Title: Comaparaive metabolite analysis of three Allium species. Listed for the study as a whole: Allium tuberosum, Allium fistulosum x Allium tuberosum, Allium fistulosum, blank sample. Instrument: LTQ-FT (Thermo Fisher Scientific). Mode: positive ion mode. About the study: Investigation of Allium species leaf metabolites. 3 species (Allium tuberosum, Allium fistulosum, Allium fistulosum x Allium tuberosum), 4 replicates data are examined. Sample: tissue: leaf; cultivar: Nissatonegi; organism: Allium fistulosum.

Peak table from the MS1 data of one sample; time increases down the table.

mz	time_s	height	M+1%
463.087	1434	5.8e5	20
925.168	1434	1.9e5	49
599.060	1434	1.8e5	21
645.783	1441	6.9e5	70
235.181	1441	3.4e5	-
1212.642	1441	2.5e5	77
1223.077	1441	2.3e5	-
463.089	1441	1.9e5	-
1177.449	1441	1.3e5	59
625.270	1441	1.2e5	64
1177.605	1443	3.6e6	68
1178.108	1443	5.6e5	33
1178.573	1443	4.5e5	-
1031.518	1445	1.9e6	52
1104.577	1445	4.5e5	118
1177.569	1445	3.1e5	-
1149.549	1445	1.1e5	101
1031.545	1447	7.4e6	52
572.754	1447	5.6e5	56
235.181	1447	3.8e5	14
376.040	1447	3.8e5	-
378.035	1447	3.5e5	-
1066.584	1447	3.3e5	57
1076.519	1447	2.7e5	90
1032.050	1447	2.2e5	-
692.076	1449	2.1e5	17
609.272	1451	1.3e5	-
969.401	1453	1.5e5	43
975.243	1455	2.6e6	52
235.181	1455	3.4e5	-
1029.163	1455	2.3e5	50
1002.204	1455	1.4e5	-
535.598	1455	1.1e5	-
975.219	1457	4.1e5	55
1023.349	1457	1.7e5	91
1017.529	1459	4.0e6	53
1018.507	1459	3.5e5	35
235.181	1459	3.2e5	-
1052.569	1459	2.2e5	65
1018.034	1459	1.4e5	-
241.074	1459	1.2e5	-
1047.543	1461	1.1e6	55
565.747	1461	3.1e5	54
224.012	1461	1.6e5	-
1047.512	1461	1.4e5	57
885.486	1465	4.1e5	45
534.107	1469	3.5e5	12
1005.282	1469	2.1e5	-
544.128	1469	1.8e5	23
224.012	1469	1.3e5	-
1005.251	1471	3.1e6	50
1059.172	1471	3.1e5	51
1032.212	1471	2.8e5	97
550.602	1471	1.8e5	50
235.181	1477	2.3e5	-
885.484	1479	9.9e5	51
1209.591	1479	1.6e5	66
224.012	1483	1.5e5	-
457.207	1494	3.0e5	21
552.153	1494	1.3e5	22
1193.595	1496	2.6e5	68
235.180	1500	2.2e5	-
224.012	1508	1.7e5	-
459.222	1514	1.2e5	-
235.180	1519	2.3e5	-
241.074	1519	1.1e5	-
566.078	1520	1.8e5	23
486.139	1522	3.8e5	22
224.012	1524	1.6e5	-
454.113	1529	3.9e5	14
235.180	1537	2.5e5	-
544.127	1539	2.4e5	-
1079.266	1543	4.8e5	59
456.129	1545	2.4e5	-
235.180	1549	2.5e5	-
1109.276	1555	6.3e5	60
889.515	1558	2.8e5	46
241.075	1562	1.2e5	-
235.180	1564	2.7e5	-
1139.287	1566	4.2e5	59
436.218	1566	4.1e5	17
473.110	1566	2.9e5	21
419.191	1566	2.5e5	-
837.375	1566	2.2e5	-
241.074	1566	1.4e5	-
401.181	1566	1.4e5	-
891.295	1566	1.2e5	27
235.181	1577	2.6e5	15
1079.266	1581	2.3e5	51
221.066	1581	1.5e5	-
235.180	1585	2.7e5	-
241.075	1587	1.5e5	-
807.345	1592	4.3e5	50
1109.277	1592	1.9e5	55
491.118	1594	1.4e5	30
235.180	1596	2.8e5	-
576.099	1596	1.3e5	-
241.074	1601	1.8e5	-
1150.060	1604	2.9e5	-
1149.861	1604	2.2e5	26
1150.462	1604	2.0e5	-
1423.593	1604	1.6e5	107
813.188	1604	1.3e5	33
1423.342	1604	1.3e5	180
224.186	1604	1.1e5	-
1150.262	1606	2.6e5	-
1149.660	1606	1.6e5	77
241.074	1608	1.7e5	7
843.197	1622	3.2e5	43
235.180	1623	3.0e5	-
518.111	1627	3.6e5	15
241.074	1629	1.6e5	-
378.036	1644	2.9e5	-
235.181	1644	2.7e5	3
235.180	1669	2.9e5	-
221.066	1675	1.3e5	-
221.066	1679	2.7e5	-
235.181	1683	2.4e5	-
221.066	1684	2.1e5	-
315.093	1684	1.2e5	-
235.181	1692	2.5e5	21
608.071	1692	1.5e5	19
241.074	1697	1.9e5	6
235.180	1699	2.7e5	-
235.181	1702	2.5e5	-
235.180	1706	2.8e5	-
977.234	1713	1.1e5	49
550.083	1719	4.1e5	18
241.074	1719	1.9e5	-
235.180	1720	2.9e5	-
401.039	1727	1.3e5	-
241.075	1734	1.9e5	-
235.180	1736	2.8e5	-
241.075	1752	1.8e5	-
235.181	1754	2.5e5	-
224.012	1756	1.1e5	-
457.115	1762	1.5e5	21
235.180	1771	2.9e5	-
241.075	1773	2.1e5	-
315.093	1773	1.8e5	-
241.075	1783	2.3e5	7
235.181	1792	2.6e5	-
241.075	1794	2.0e5	-
235.180	1799	2.9e5	18
241.074	1799	2.4e5	-
235.180	1812	3.1e5	-
224.012	1812	1.1e5	-
241.074	1818	2.3e5	7
241.074	1824	2.4e5	7
224.012	1831	1.1e5	-
235.181	1833	3.0e5	-
241.075	1838	2.2e5	6
241.074	1844	2.6e5	-
235.181	1846	2.9e5	-
235.180	1850	3.0e5	3
645.291	1854	1.1e5	51
224.012	1855	1.1e5	-
235.180	1859	3.0e5	-
241.074	1866	2.5e5	11
315.094	1866	2.2e5	-
235.180	1868	3.0e5	-
241.075	1876	2.3e5	7
235.180	1878	2.9e5	-
235.180	1884	3.1e5	16
241.075	1892	2.7e5	-
224.012	1892	1.1e5	-
235.180	1906	3.0e5	-
241.075	1910	2.8e5	-
283.031	1910	1.4e5	-
235.180	1918	3.0e5	-
241.075	1920	2.6e5	-
241.074	1930	2.9e5	-
810.917	1934	4.9e5	-
811.418	1934	2.4e5	-
235.028	1938	2.1e5	11
235.181	1942	3.1e5	-
241.074	1942	3.0e5	8
224.012	1942	1.0e5	-
241.075	1946	2.8e5	8
235.180	1958	3.2e5	-
241.074	1962	3.1e5	5
235.181	1962	2.6e5	-
235.180	1968	3.0e5	-
235.180	1978	3.1e5	-
241.074	1980	3.0e5	-
315.093	1984	3.3e5	-
241.074	1984	3.0e5	7
235.028	1984	1.5e5	-
810.415	1986	6.2e5	-
253.039	1988	2.4e5	-
235.028	1990	1.9e5	-
235.180	2002	3.4e5	-
241.074	2002	3.2e5	6
316.284	2023	2.0e5	28
235.181	2030	2.6e5	-
241.075	2032	3.0e5	13
282.101	2032	1.4e5	-
241.074	2036	3.6e5	11
224.012	2040	1.3e5	-
316.284	2042	3.3e5	28
241.075	2045	3.0e5	-
235.180	2047	3.3e5	-
224.012	2047	1.4e5	-
224.012	2051	1.3e5	-
235.180	2053	3.4e5	-
241.074	2055	3.7e5	-
241.074	2065	3.5e5	-
224.012	2066	1.4e5	-
316.284	2068	4.7e5	26
241.075	2068	3.3e5	-
235.180	2077	3.3e5	-
609.291	2079	1.1e5	-
315.093	2081	4.2e5	-
241.074	2081	3.6e5	-
1013.064	2083	1.5e5	69
1349.749	2083	1.5e5	227
1012.814	2083	1.3e5	104
1026.544	2085	1.3e5	67
821.236	2085	1.1e5	-
224.012	2087	1.4e5	-
1026.294	2087	1.1e5	129
821.437	2089	1.1e5	-
235.181	2092	3.2e5	-
241.074	2094	3.4e5	6
357.068	2094	1.8e5	-
235.181	2096	3.2e5	-
282.101	2098	1.6e5	12
241.074	2109	3.8e5	-
235.181	2111	3.1e5	-
241.074	2118	3.2e5	-
241.074	2124	3.3e5	8
235.180	2124	3.3e5	-
241.075	2132	3.5e5	7
282.101	2134	1.6e5	-
224.012	2134	1.5e5	-
241.074	2136	3.7e5	-
318.300	2144	1.1e6	21
241.075	2145	3.7e5	6
241.075	2152	1.7e5	12
235.180	2164	3.9e5	-
609.291	2168	1.1e5	-
235.181	2170	4.1e5	-
315.093	2176	5.3e5	-
677.375	2179	3.6e5	35
591.242	2179	1.1e5	25
1031.544	2181	9.9e5	55
563.748	2181	4.5e5	64
1031.516	2181	1.8e5	56
1058.505	2181	1.4e5	109
723.432	2181	1.2e5	26
1048.571	2181	1.2e5	46
869.491	2181	1.2e5	51
235.181	2185	4.0e5	-
235.180	2191	3.8e5	-
254.089	2193	1.0e5	-
235.181	2195	3.3e5	-
609.146	2198	1.3e5	-
253.086	2200	6.5e6	18
505.164	2202	1.8e6	48
266.232	2202	1.6e5	-
861.359	2202	1.5e5	40
658.163	2202	1.2e5	96
253.086	2203	7.4e6	1
639.258	2203	2.9e5	56
505.171	2203	1.8e5	39
605.089	2203	1.5e5	32
249.206	2205	1.3e5	-
254.089	2207	1.0e6	-
266.232	2210	2.4e5	-
344.316	2213	3.2e5	23
332.316	2213	1.6e5	-
249.206	2215	2.1e5	-
235.180	2218	3.9e5	-
266.233	2218	2.3e5	23
235.181	2228	4.6e5	12
576.264	2230	5.0e5	62
869.491	2230	2.9e5	45
1115.473	2230	1.2e5	55
1015.549	2232	7.2e5	52
723.432	2232	4.0e5	33
1032.576	2232	1.8e5	58
1042.510	2232	1.7e5	121
397.310	2232	1.2e5	28
1015.523	2232	1.1e5	60
609.291	2234	1.1e5	-
315.094	2243	5.4e5	-
235.180	2251	3.8e5	-
235.180	2263	4.2e5	-
609.291	2272	1.1e5	-
235.181	2278	3.7e5	-
235.180	2286	4.2e5	16
235.180	2294	4.0e5	-
885.486	2305	1.5e5	47
869.491	2311	1.0e6	53
315.093	2311	6.7e5	-
723.432	2311	5.3e5	37
235.181	2311	5.1e5	14
503.235	2311	2.7e5	49
896.452	2311	2.6e5	93
397.310	2311	1.7e5	41
415.321	2311	1.2e5	45
969.416	2311	1.1e5	41
523.749	2313	1.7e5	61
315.094	2315	6.1e5	-
599.410	2321	5.1e5	39
346.332	2323	2.1e5	23
235.181	2324	4.8e5	-
235.180	2333	4.3e5	-
235.181	2348	4.8e5	14
855.475	2348	4.5e5	48
478.293	2348	3.4e5	25
723.432	2348	3.1e5	34
615.405	2348	1.2e5	35
882.436	2348	1.1e5	110
520.340	2362	4.2e5	35
235.181	2365	4.6e5	14
315.093	2369	7.1e5	-
235.180	2375	4.6e5	-
315.093	2384	7.2e5	-
315.093	2396	7.1e5	22
520.340	2401	3.6e5	32
315.093	2403	7.6e5	-
316.093	2416	1.6e5	6
235.181	2418	4.6e5	14
315.094	2423	7.5e5	-
235.181	2425	4.2e5	-
235.180	2431	4.5e5	-
376.039	2435	5.0e5	-
315.093	2445	7.9e5	-
415.211	2448	3.2e5	40
1023.488	2448	2.4e5	58
432.238	2448	1.2e5	36
235.181	2456	5.0e5	15
515.322	2456	2.0e5	21
497.311	2456	1.2e5	24
315.093	2469	8.1e5	-
380.981	2470	1.6e5	14
315.093	2481	8.3e5	-
235.180	2481	4.7e5	-
599.410	2493	7.4e5	35
454.293	2493	2.0e5	16
599.401	2493	1.5e5	-
515.322	2493	1.3e5	16
235.181	2498	4.4e5	17
317.090	2505	1.1e5	-
235.181	2508	4.8e5	-
496.340	2508	2.3e5	33
315.093	2512	8.7e5	22
235.181	2512	4.7e5	-
390.112	2519	1.2e5	-
235.180	2521	4.9e5	14
315.093	2525	8.4e5	-
315.093	2530	8.4e5	-
235.181	2532	5.1e5	-
235.181	2539	4.4e5	14
599.410	2545	1.2e5	35
390.112	2550	1.2e5	-
235.180	2561	5.7e5	15
463.131	2565	3.6e5	-
235.181	2567	5.3e5	-
235.181	2578	4.8e5	-
584.410	2578	1.8e5	-
583.414	2580	2.8e6	49
390.112	2587	1.3e5	-
609.272	2590	2.0e5	-
609.292	2590	1.2e5	-
390.112	2607	1.4e5	-
463.131	2608	4.1e5	-
390.112	2614	1.4e5	-
235.181	2616	6.1e5	14
1138.009	2616	1.4e5	-
380.034	2618	2.3e5	-
1137.007	2618	1.2e5	175
1137.675	2620	1.9e5	-
778.540	2622	1.7e5	-
463.131	2634	4.2e5	24
235.181	2640	5.9e5	-
235.181	2656	6.1e5	-
235.181	2669	5.4e5	-
390.112	2677	1.7e5	-
235.181	2684	6.7e5	-
390.112	2703	1.6e5	-
235.181	2713	5.8e5	17
932.634	2717	1.7e5	-
235.181	2719	6.7e5	-
463.131	2719	5.1e5	-
390.112	2721	1.8e5	-
601.427	2725	1.5e5	46
235.181	2728	7.0e5	-
753.553	2734	3.6e5	51
591.500	2734	2.9e5	37
554.177	2734	1.4e5	-
463.131	2738	5.1e5	-
915.606	2738	2.0e5	-
389.112	2740	5.8e5	-
236.184	2743	1.1e5	-
463.131	2747	5.0e5	-
235.181	2751	7.3e5	-
380.034	2758	2.6e5	-
390.112	2758	1.7e5	-
